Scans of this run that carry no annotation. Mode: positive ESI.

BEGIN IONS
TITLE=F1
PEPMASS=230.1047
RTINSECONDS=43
184.1214 999
157.9491 922
132.0116 897
101.0550 794
159.0777 768
138.1174 717
140.1218 666
139.1618 615
211.0684 615
183.9767 564
209.0364 512
198.9796 487
END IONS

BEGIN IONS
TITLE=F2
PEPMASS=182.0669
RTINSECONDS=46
182.0667 999
97.9690 366
141.9568 272
159.9698 267
119.0685 124
113.9632 113
147.0654 97
115.9769 90
139.9630 78
167.0350 76
158.9995 71
143.9662 67
155.0555 67
114.9711 64
165.0379 64
99.9467 62
84.9593 55
165.0717 55
END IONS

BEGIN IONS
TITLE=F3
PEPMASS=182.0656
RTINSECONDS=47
182.0686 999
159.9692 207
141.9583 181
157.9730 121
129.9770 114
150.0560 98
175.9876 95
113.9608 84
175.0233 81
98.9668 72
153.9814 70
155.0586 70
167.0436 60
97.9658 58
137.0339 56
158.0470 53
131.9741 51
95.9734 49
END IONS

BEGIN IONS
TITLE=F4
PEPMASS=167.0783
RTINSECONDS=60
120.0793 999
121.0837 157
84.9593 120
125.9820 41
149.0540 36
95.0481 28
103.0573 28
120.0427 27
125.0826 27
119.9887 26
131.0511 25
143.9741 23
77.0380 22
162.0098 22
79.0539 22
107.0492 21
104.0552 18
120.1490 17
END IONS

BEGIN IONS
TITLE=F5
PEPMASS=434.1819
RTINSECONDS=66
392.6740 999
271.1489 888
236.0517 733
416.1809 644
195.1640 622
227.9908 599
328.9188 577
352.8612 577
201.0919 533
257.2045 489
301.0936 466
305.3266 466
390.1745 444
394.8341 444
337.8062 422
171.1029 400
365.0930 400
349.9149 355
END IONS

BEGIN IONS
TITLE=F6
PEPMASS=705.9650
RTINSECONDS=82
644.0109 999
602.0338 179
645.0179 155
603.0364 135
685.9807 133
332.9375 80
419.1846 64
87.0863 60
372.1418 60
582.0050 60
517.9872 53
83.0210 51
125.9860 51
522.0117 51
647.0350 49
654.0991 49
688.8022 46
286.9413 44
END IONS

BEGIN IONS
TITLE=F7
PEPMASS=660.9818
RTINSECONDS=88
660.9861 999
622.0613 577
651.0428 394
614.0168 380
610.8807 366
517.7499 352
407.0226 324
433.7142 295
301.2088 281
312.9467 281
590.8641 267
510.0763 253
568.2162 253
456.9038 239
END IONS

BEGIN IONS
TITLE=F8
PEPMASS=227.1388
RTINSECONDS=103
209.1026 999
163.0939 336
103.0406 190
191.0965 158
204.9671 149
227.1400 149
107.0684 143
87.0453 116
185.1986 101
191.1380 95
163.0740 89
138.0764 86
163.9464 83
145.9241 71
187.0025 68
114.9703 65
163.1268 65
133.0810 62
END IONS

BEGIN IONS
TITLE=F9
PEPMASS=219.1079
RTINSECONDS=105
217.1015 999
219.1101 973
92.0678 172
205.1031 172
190.0428 145
142.1207 140
214.2300 124
212.9482 118
154.9391 102
END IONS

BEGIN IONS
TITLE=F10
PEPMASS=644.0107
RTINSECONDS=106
644.0103 999
640.9973 117
641.5131 71
182.9903 47
208.0889 42
272.9487 34
306.9374 34
440.0013 33
642.2199 32
258.9877 31
322.0465 31
333.9839 28
409.9797 28
637.9643 28
552.0091 27
451.2339 26
477.8256 26
293.1271 25
END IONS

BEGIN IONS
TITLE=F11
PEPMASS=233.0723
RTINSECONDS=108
231.0802 999
85.0976 323
166.0527 216
209.9523 194
167.1185 187
231.0436 144
170.0924 137
END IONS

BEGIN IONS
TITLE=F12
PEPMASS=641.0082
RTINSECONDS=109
189.0399 999
472.8957 648
379.9854 579
539.0963 421
595.7383 421
582.0231 403
209.9666 386
432.9504 386
581.0427 368
604.0670 368
364.0447 350
458.8083 350
616.7582 350
227.9246 333
518.0001 333
598.1484 333
562.8257 298
END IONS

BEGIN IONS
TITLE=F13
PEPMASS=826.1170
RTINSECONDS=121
622.0256 999
188.0707 274
623.0323 240
205.0979 222
319.1884 102
460.0531 100
476.0118 75
624.0269 75
170.9652 73
233.0044 73
457.4924 73
656.5218 70
327.9729 66
260.0636 64
259.0835 60
558.1004 58
709.0381 58
621.9709 56
END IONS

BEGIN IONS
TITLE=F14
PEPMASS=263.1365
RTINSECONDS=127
261.1298 999
247.0417 40
84.0775 35
82.0658 32
178.0475 32
227.0679 32
79.0562 29
103.9964 27
172.0182 27
220.9850 24
243.0828 24
END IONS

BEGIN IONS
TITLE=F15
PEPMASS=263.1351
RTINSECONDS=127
261.1298 999
263.1355 284
193.0613 13
113.0826 11
216.0990 11
END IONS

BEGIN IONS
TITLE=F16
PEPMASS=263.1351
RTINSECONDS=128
261.1302 999
263.1349 302
231.1161 11
239.1439 10
END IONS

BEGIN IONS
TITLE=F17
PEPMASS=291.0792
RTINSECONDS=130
289.0882 999
291.0769 514
130.0836 130
231.0821 80
139.0385 78
196.9704 63
153.0369 61
221.1248 61
136.0482 59
239.0783 59
163.0267 56
218.0803 56
232.0788 56
133.0185 54
159.0356 54
178.9636 54
251.0739 54
156.0862 52
END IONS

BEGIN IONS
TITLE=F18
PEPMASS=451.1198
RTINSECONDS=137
451.1249 999
273.0063 143
334.9734 140
281.0830 119
122.0623 106
161.0684 106
393.0495 99
173.0843 95
180.9906 95
185.1294 95
219.1074 95
339.1317 95
428.9715 95
289.9016 89
449.2456 89
166.9869 82
363.1665 82
175.9900 78
END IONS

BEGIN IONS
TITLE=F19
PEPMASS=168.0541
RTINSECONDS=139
168.0547 999
139.0517 243
126.0449 155
148.0567 101
147.0360 97
151.1005 67
138.0893 48
135.0519 44
129.0345 41
84.9624 40
155.0459 34
144.0009 29
132.9814 28
157.0800 26
140.9863 23
102.9509 19
152.1236 19
END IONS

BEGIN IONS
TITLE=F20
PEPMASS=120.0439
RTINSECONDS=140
120.0444 999
92.0483 143
END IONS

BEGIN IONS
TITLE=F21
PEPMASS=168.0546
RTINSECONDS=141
168.0538 999
84.9593 194
148.0554 161
139.0515 112
126.0427 66
124.0754 59
128.0211 57
140.0511 55
132.0837 54
147.0281 47
139.9800 45
116.9733 29
END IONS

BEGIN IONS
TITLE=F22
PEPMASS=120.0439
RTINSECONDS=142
120.0438 999
92.0488 122
END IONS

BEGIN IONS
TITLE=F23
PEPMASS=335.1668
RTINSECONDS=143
335.1689 999
333.1158 358
303.1377 112
333.1517 90
333.6626 73
251.0778 58
197.1389 54
258.1262 52
223.0555 51
286.0737 49
325.1451 49
159.0837 47
222.0056 47
180.0587 45
184.1038 45
207.1182 45
252.0835 45
143.0872 43
END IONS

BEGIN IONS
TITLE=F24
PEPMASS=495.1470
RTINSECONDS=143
495.1475 999
375.2018 67
127.9189 55
465.1167 54
162.0933 53
376.2157 53
380.0667 53
325.1369 47
142.9385 46
327.1421 46
173.1301 41
207.1180 41
210.0336 38
415.0662 38
297.1500 37
393.2005 36
347.1757 34
403.1651 34
END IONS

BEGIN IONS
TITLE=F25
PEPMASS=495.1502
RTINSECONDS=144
495.1479 999
375.2013 142
284.1108 51
333.1839 45
420.1733 45
283.1448 44
359.0686 40
479.2268 40
377.1964 37
493.2945 37
425.2682 36
327.1503 35
337.2137 34
469.0239 32
165.0512 31
352.1825 31
476.1348 31
292.1105 30
END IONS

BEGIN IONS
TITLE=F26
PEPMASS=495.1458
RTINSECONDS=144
495.1460 999
375.2025 174
256.0548 65
493.2305 60
302.0762 57
353.4205 55
182.0828 50
173.0997 46
486.1890 46
489.3750 42
481.1605 40
492.2094 40
226.1100 39
395.1566 39
288.1438 37
260.1417 36
438.0539 36
233.1418 34
END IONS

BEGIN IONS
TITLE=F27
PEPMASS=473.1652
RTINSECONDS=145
393.2083 999
471.1903 198
394.2131 177
263.1580 121
279.1660 121
433.0888 107
387.1788 96
390.8171 91
90.0646 86
206.0801 86
228.0828 86
395.2079 86
141.9299 75
88.0489 72
204.0608 70
228.9269 70
337.1011 67
272.0170 64
END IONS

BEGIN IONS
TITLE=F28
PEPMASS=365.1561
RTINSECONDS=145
365.1557 999
363.1627 615
168.0622 43
84.0821 37
166.0812 34
275.1072 30
153.0649 22
136.0616 21
206.0836 20
346.2679 20
287.0394 19
210.1200 19
324.2329 19
362.9345 19
109.0487 18
163.1136 18
335.0565 18
206.0440 17
END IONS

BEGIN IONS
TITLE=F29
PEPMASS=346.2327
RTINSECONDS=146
327.2007 999
133.0854 409
89.0594 384
328.2038 274
177.1117 181
344.2274 63
221.1379 52
329.2073 47
134.0886 42
283.1740 39
239.1486 37
90.0624 25
178.1159 22
183.0777 14
195.1212 11
330.2057 10
END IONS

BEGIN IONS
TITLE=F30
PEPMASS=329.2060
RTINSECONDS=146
133.0853 999
327.2011 981
89.0593 843
177.1115 409
134.0893 108
221.1383 90
283.1750 77
239.1470 70
90.0627 60
178.1154 58
329.2067 43
195.1218 23
107.0697 22
284.1766 18
135.0898 16
87.0435 15
131.0690 15
151.0953 14
END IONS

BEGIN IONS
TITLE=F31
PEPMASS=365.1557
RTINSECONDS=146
363.1617 999
365.1573 474
305.1563 121
306.1585 28
END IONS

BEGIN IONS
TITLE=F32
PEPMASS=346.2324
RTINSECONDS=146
327.2010 999
133.0856 428
89.0593 426
328.2044 313
177.1118 168
344.2282 66
329.2066 47
221.1379 45
134.0891 41
283.1747 38
239.1465 34
178.1140 27
183.0783 25
90.0633 22
87.0427 13
END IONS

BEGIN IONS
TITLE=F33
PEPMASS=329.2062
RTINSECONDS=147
133.0854 999
327.2009 945
89.0592 859
177.1115 428
134.0884 87
221.1377 82
239.1476 75
283.1751 72
90.0624 60
178.1146 55
329.2072 48
107.0705 35
195.1223 22
284.1757 20
222.1397 17
87.0432 16
240.1528 14
131.0700 14
END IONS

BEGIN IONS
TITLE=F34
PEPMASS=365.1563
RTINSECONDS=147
363.1626 999
365.1597 195
305.1560 107
306.1560 11
END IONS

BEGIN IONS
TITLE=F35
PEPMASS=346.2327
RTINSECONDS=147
327.2011 999
133.0854 411
89.0595 410
328.2042 273
177.1124 175
344.2268 53
329.2065 49
221.1378 44
134.0880 43
239.1472 35
283.1740 28
178.1153 25
183.0785 24
90.0626 20
195.1210 11
107.0707 10
END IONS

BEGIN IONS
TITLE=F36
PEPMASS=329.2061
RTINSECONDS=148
89.0592 999
133.0856 982
327.2009 962
177.1122 387
221.1371 89
283.1737 87
239.1467 85
134.0884 62
178.1154 51
90.0623 46
284.1760 37
329.2020 34
195.1220 26
107.0702 21
309.1855 21
265.1641 19
91.0723 18
151.0961 13
END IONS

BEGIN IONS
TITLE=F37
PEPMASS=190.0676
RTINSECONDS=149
190.0651 999
161.0655 743
139.0471 113
117.9795 68
126.0457 63
136.0467 63
173.0866 63
114.9729 61
148.0561 57
121.9650 54
106.9644 49
145.0207 44
144.9812 40
93.0718 37
152.0564 37
178.9968 35
167.9702 31
172.1002 28
END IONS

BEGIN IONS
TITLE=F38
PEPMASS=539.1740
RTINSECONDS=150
539.1718 999
419.2297 150
131.0110 55
459.2222 52
429.0800 48
439.2488 45
523.7857 45
418.0559 39
395.0162 37
277.1287 35
301.1030 33
437.2551 33
415.7066 32
331.9755 29
368.1227 29
116.0686 28
153.0333 28
183.0813 28
END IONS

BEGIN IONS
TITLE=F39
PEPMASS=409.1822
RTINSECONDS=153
409.1841 999
407.1888 392
212.0776 19
168.1090 17
319.1343 16
384.0695 16
387.4210 14
243.9408 14
224.0914 12
229.1139 12
257.1152 12
213.0780 12
84.0814 11
133.0095 11
170.9504 11
249.0437 11
203.0199 11
291.0805 11
END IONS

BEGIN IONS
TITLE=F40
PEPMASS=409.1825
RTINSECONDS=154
409.1834 999
407.1883 276
349.1817 19
363.1635 15
199.0775 10
225.1197 9
243.1218 9
339.2233 9
347.1270 9
307.1345 9
318.1419 8
186.0322 7
185.1018 7
251.0767 7
177.1164 6
212.0789 6
295.0769 6
301.0966 6
END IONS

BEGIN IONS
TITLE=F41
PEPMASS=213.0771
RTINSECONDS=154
213.0760 999
147.0360 255
205.0173 148
182.0575 130
191.0637 97
190.9958 95
185.0831 82
167.0184 72
140.1042 68
160.0440 68
146.0388 66
156.0425 64
196.0015 64
116.9625 62
143.9966 62
191.0397 62
206.0231 62
84.0830 56
END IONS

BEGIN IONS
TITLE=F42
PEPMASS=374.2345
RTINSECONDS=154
372.2305 999
89.0592 944
133.0857 826
134.0886 441
177.1117 425
90.0630 346
178.1158 249
328.2037 112
222.1412 89
135.0893 76
284.1784 68
221.1383 65
179.1182 51
243.0884 51
87.0433 48
374.2324 48
371.2270 47
266.1682 34
END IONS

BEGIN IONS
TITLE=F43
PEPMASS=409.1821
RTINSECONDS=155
407.1887 999
409.1855 426
349.1834 104
END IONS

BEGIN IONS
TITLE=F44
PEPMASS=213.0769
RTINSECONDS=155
213.0757 999
147.0383 429
191.0643 248
205.0183 225
168.0523 154
138.0314 143
190.0669 120
161.0658 118
183.0800 111
162.0641 90
91.0231 80
152.0636 80
177.0609 78
189.9401 76
134.9775 74
146.0345 72
148.0390 72
169.0496 69
END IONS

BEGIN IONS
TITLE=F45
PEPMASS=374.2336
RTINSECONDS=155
89.0592 999
372.2294 847
133.0856 766
134.0895 468
90.0628 291
177.1118 282
178.1147 251
179.1174 72
284.1768 59
222.1401 56
91.0633 53
371.2263 51
135.0915 49
87.0434 46
374.2347 45
328.2070 44
221.1390 40
107.0702 40
END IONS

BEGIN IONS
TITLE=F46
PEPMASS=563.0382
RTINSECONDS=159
293.0123 999
481.2646 143
294.0168 123
295.0052 91
311.0179 46
482.2699 39
291.0626 38
292.1215 29
295.1242 25
296.1630 23
482.2226 23
532.9658 22
135.0206 21
174.0900 20
363.0072 20
396.8144 20
527.2228 20
166.0475 19
END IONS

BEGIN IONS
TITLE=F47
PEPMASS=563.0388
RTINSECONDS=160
293.0126 999
311.0201 138
294.0126 108
295.0105 72
481.2751 60
291.1262 49
295.1543 47
253.0341 46
171.9978 45
385.0595 42
293.7929 41
89.0602 40
271.0249 40
133.9701 39
288.1099 37
434.6754 36
465.2708 36
100.0466 34
END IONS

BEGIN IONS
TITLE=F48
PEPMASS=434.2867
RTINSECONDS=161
415.2538 999
133.0858 383
89.0593 365
432.2802 313
416.2566 217
177.1113 192
221.1373 55
417.2596 46
371.2252 42
134.0892 34
265.1603 27
327.2027 23
283.1727 20
434.2878 20
178.1169 17
309.1855 17
131.0692 15
239.1489 13
END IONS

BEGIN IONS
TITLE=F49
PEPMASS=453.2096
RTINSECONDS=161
453.2107 999
451.2104 582
451.1527 32
80.9494 22
216.0421 21
146.0977 21
268.9087 20
227.1607 19
282.3125 19
277.0875 18
346.9921 17
137.0611 17
374.2050 16
256.1081 15
271.0694 15
145.0676 14
309.1383 14
156.0081 14
END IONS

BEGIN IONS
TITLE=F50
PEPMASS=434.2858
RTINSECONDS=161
415.2535 999
133.0854 341
432.2800 327
89.0593 258
416.2565 242
177.1117 177
221.1381 62
417.2586 59
371.2270 32
265.1633 31
327.2019 29
134.0890 22
227.1038 21
178.1151 17
434.2849 17
309.1903 17
283.1734 16
90.0626 15
END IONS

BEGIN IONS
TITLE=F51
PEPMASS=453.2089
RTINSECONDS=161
453.2088 999
451.2147 260
302.1162 8
431.0574 7
390.9561 7
138.0935 7
288.1424 7
409.1727 7
376.7417 7
86.0945 6
175.0196 6
181.0481 6
233.0787 6
363.1727 6
436.0326 6
231.1173 6
404.1946 6
407.1881 6
END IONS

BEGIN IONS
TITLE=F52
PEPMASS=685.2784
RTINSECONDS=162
415.2519 999
416.2545 208
89.0591 177
177.1116 89
133.0858 75
271.0331 72
453.2029 46
417.2514 43
156.0137 36
90.0616 35
597.6995 31
416.2079 30
140.9908 25
316.7746 21
233.0475 20
111.0350 19
254.7329 19
206.0721 18
END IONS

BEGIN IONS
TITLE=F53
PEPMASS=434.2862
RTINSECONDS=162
415.2535 999
432.2802 345
133.0855 339
89.0594 270
416.2572 241
177.1115 180
221.1376 67
417.2585 57
227.1039 49
371.2276 35
327.2007 32
265.1644 29
134.0893 21
309.1892 21
283.1747 18
434.2865 17
178.1150 17
90.0628 15
END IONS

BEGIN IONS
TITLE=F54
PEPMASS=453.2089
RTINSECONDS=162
453.2093 999
451.2154 574
393.2102 43
394.2261 9
451.0853 8
265.0406 7
207.9792 7
251.0763 7
116.9845 6
450.6598 6
84.0810 6
193.1021 6
221.0736 6
241.1356 6
END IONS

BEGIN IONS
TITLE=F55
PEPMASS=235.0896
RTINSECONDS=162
235.0903 999
147.0380 388
205.0180 304
160.0452 232
138.0334 225
222.0205 123
148.0413 116
146.0384 105
180.0059 105
231.0260 105
116.9615 102
183.0847 100
204.0508 100
125.0225 81
134.0298 74
89.0613 72
119.9700 72
139.0314 72
END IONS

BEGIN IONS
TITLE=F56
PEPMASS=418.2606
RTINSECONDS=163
133.0855 999
89.0592 991
416.2565 928
177.1114 411
134.0889 331
178.1150 250
90.0626 195
415.2544 124
221.1370 101
372.2304 74
222.1421 67
328.2040 63
135.0907 62
179.1172 48
107.0695 47
266.1661 35
284.1761 34
418.2621 32
END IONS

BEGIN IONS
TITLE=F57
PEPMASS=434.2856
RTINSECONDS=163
415.2531 999
432.2798 343
133.0855 332
89.0593 276
416.2565 239
177.1117 190
221.1379 70
417.2593 52
371.2266 37
227.1032 35
327.2009 30
265.1644 26
134.0886 22
309.1898 19
434.2856 19
178.1151 18
283.1747 14
90.0629 13
END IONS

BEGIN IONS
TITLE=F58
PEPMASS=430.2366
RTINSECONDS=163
415.2532 999
89.0594 396
133.0854 393
177.1117 170
416.2567 99
221.1370 60
103.0387 43
371.2254 34
327.2015 28
265.1640 24
87.0434 22
131.0698 19
134.0885 15
309.1913 14
90.0625 12
147.0648 11
175.0971 10
END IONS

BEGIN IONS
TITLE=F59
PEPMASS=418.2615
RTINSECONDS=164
133.0857 999
416.2564 864
89.0593 859
177.1107 442
134.0885 305
178.1151 209
90.0626 196
415.2526 124
221.1388 80
222.1423 76
372.2320 72
328.2040 59
131.0693 50
87.0437 42
266.1667 41
418.2638 41
265.1603 36
327.1996 36
END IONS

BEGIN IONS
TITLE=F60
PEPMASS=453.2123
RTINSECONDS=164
451.2146 999
393.2096 116
453.2128 94
394.2100 17
END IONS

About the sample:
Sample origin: Homo sapiens
Instrument: maXis impact HD
Material: stool (fecal swab)
Method: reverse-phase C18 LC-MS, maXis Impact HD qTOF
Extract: 90% ethanol-water
Data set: American Gut Phase 1 - Metabolomics
